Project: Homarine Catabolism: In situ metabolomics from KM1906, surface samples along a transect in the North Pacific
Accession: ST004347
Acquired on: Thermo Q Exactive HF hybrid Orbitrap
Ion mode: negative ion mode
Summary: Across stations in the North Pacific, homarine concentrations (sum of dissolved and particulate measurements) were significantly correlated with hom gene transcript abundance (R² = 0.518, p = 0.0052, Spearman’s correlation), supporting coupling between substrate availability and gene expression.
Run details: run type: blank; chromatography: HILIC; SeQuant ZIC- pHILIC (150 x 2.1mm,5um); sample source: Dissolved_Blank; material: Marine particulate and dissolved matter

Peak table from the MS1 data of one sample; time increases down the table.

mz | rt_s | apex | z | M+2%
118.040 | 596 | 2.1e5 | - | -
130.040 | 596 | 2.0e5 | - | -
110.035 | 596 | 1.7e5 | - | -
227.057 | 596 | 1.4e5 | - | -
111.019 | 596 | 1.4e5 | - | -
97.040 | 596 | 1.3e5 | - | -
189.077 | 596 | 1.3e5 | - | -
93.008 | 596 | 1.1e5 | - | -
117.018 | 597 | 7.5e4 | - | -
61.001 | 599 | 2.5e5 | - | -
87.008 | 599 | 6.4e4 | - | -
94.997 | 600 | 5.6e4 | - | -
291.987 | 601 | 8.6e4 | - | -
394.858 | 601 | 7.3e4 | - | -
414.876 | 601 | 5.5e4 | - | -
61.036 | 602 | 7.5e4 | - | -
222.926 | 602 | 6.2e4 | - | -
117.928 | 603 | 8.2e4 | - | -
178.962 | 603 | 5.8e4 | - | -
294.904 | 604 | 6.2e4 | - | -
403.978 | 605 | 2.0e5 | - | -
90.970 | 606 | 2.9e5 | - | -
61.998 | 606 | 2.4e5 | - | -
117.091 | 606 | 8.0e4 | - | -
61.037 | 606 | 7.4e4 | - | -
481.956 | 606 | 6.5e4 | - | -
113.060 | 606 | 4.6e4 | - | -
251.995 | 607 | 1.3e5 | - | -
262.908 | 607 | 7.3e4 | - | -
162.066 | 608 | 9.6e4 | - | -
65.997 | 609 | 1.3e5 | - | -
125.035 | 609 | 9.0e4 | - | -
66.009 | 609 | 7.8e4 | - | -
90.009 | 609 | 7.6e4 | - | -
123.981 | 609 | 4.6e4 | - | -
199.170 | 610 | 1.0e5 | - | -
256.236 | 610 | 8.3e4 | - | -
210.931 | 610 | 6.9e4 | - | -
148.051 | 611 | 2.2e5 | - | -
118.040 | 611 | 2.0e5 | - | -
